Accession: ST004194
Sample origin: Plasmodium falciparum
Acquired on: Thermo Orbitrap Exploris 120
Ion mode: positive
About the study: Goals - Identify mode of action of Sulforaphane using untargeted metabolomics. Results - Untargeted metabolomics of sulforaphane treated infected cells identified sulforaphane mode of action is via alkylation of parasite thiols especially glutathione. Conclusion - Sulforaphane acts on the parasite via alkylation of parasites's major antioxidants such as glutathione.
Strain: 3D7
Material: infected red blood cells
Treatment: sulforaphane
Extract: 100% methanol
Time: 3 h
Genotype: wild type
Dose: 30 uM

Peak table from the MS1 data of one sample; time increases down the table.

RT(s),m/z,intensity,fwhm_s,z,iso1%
132,227.169,2.5e5,5,-,-
132,75.613,9.8e5,30,-,-
132,340.249,4.0e5,4,2,53
133,75.502,2.6e6,33,-,-
133,849.774,3.0e5,12,-,-
133,340.276,2.6e5,11,-,-
134,851.789,3.5e5,11,-,-
134,313.176,2.6e5,10,-,-
134,801.685,2.5e5,16,1,54
135,926.816,2.8e5,17,1,51
136,90.507,5.9e5,5,-,-
136,904.830,2.5e5,15,-,-
137,872.770,7.5e5,15,-,-
137,795.518,4.3e5,10,-,-
137,679.473,4.0e5,22,-,-
137,897.774,3.0e5,11,-,-
137,806.591,2.5e5,6,1,66
138,87.617,1.0e6,5,-,-
138,769.502,8.2e5,11,1,44
138,623.504,8.0e5,10,1,57
138,651.535,7.0e5,9,1,44
138,653.552,6.5e5,8,-,-
138,739.532,5.8e5,9,-,-
138,589.519,5.1e5,10,1,43
138,804.576,4.4e5,7,1,65
138,823.549,3.0e5,8,-,-
138,829.578,2.6e5,6,-,-
139,771.517,1.8e6,10,1,48
139,780.575,1.5e6,8,1,51
139,752.544,1.5e6,9,1,44
139,84.950,1.2e6,9,-,-
139,90.507,8.2e5,7,-,-
139,591.535,5.1e5,9,-,-
139,90.619,3.7e5,7,-,-
139,825.566,3.3e5,5,-,-
140,778.559,2.0e6,9,1,40
140,85.174,2.0e6,8,-,-
140,88.065,1.9e6,9,-,-
140,627.536,1.7e6,12,1,57
140,797.533,1.5e6,10,1,62
140,597.488,1.5e6,10,1,41
140,573.488,1.4e6,11,1,46
140,87.841,1.3e6,9,-,-
140,88.176,9.6e5,9,-,-
140,85.285,8.8e5,9,-,-
140,745.502,7.9e5,9,1,39
140,800.545,7.6e5,12,-,-
140,87.952,6.2e5,9,-,-
140,563.504,5.4e5,8,1,44
140,85.061,5.1e5,8,-,-
140,87.728,5.0e5,8,-,-
140,90.731,3.4e5,5,-,-
140,88.288,3.1e5,7,-,-
140,736.514,2.8e5,5,-,-
141,738.528,1.4e6,10,-,-
141,878.576,1.1e6,11,1,50
141,799.550,8.0e5,9,-,-
141,549.488,6.5e5,10,1,35
141,828.575,4.8e5,9,-,-
141,928.591,4.7e5,6,-,-
141,87.393,4.7e5,9,-,-
141,84.726,3.7e5,8,-,-
141,721.502,2.5e5,7,-,-
142,605.552,1.9e6,12,1,50
142,902.576,1.2e6,12,1,53
142,904.591,1.1e6,10,1,45
142,369.352,6.0e5,7,-,-
142,90.395,3.9e5,7,-,-
142,826.561,2.9e5,7,-,-
142,90.283,8.5e5,11,-,-
142,87.176,7.3e5,7,-,-
142,876.560,6.2e5,10,-,-
142,796.516,3.3e5,9,-,-
143,801.552,2.4e6,8,1,66
143,808.513,1.6e6,12,1,52
143,880.591,1.4e6,12,-,-
143,782.497,9.0e5,12,-,-
143,777.565,8.8e5,15,-,-
143,882.607,6.9e5,8,-,-
143,852.560,5.3e5,8,-,-
143,930.607,5.1e5,12,-,-
144,686.573,2.3e6,22,-,-
144,760.513,1.7e6,35,1,37
144,684.557,1.5e6,7,1,45
144,834.528,9.9e5,11,1,65
144,682.541,9.4e5,6,-,-
144,657.529,8.8e5,7,-,-
144,590.382,7.2e5,6,-,-
144,652.552,5.2e5,5,-,-
144,536.504,4.4e5,5,-,-
145,638.573,2.0e6,28,1,43
145,752.524,1.5e6,20,-,-
145,662.573,1.3e6,15,-,-
145,610.541,1.2e6,10,1,43
145,608.525,1.0e6,6,-,-
145,854.576,8.2e5,10,1,52
146,681.484,1.9e6,18,-,-
146,89.620,1.3e6,14,-,-
146,429.373,1.2e6,11,-,-
146,830.570,1.2e6,10,-,-
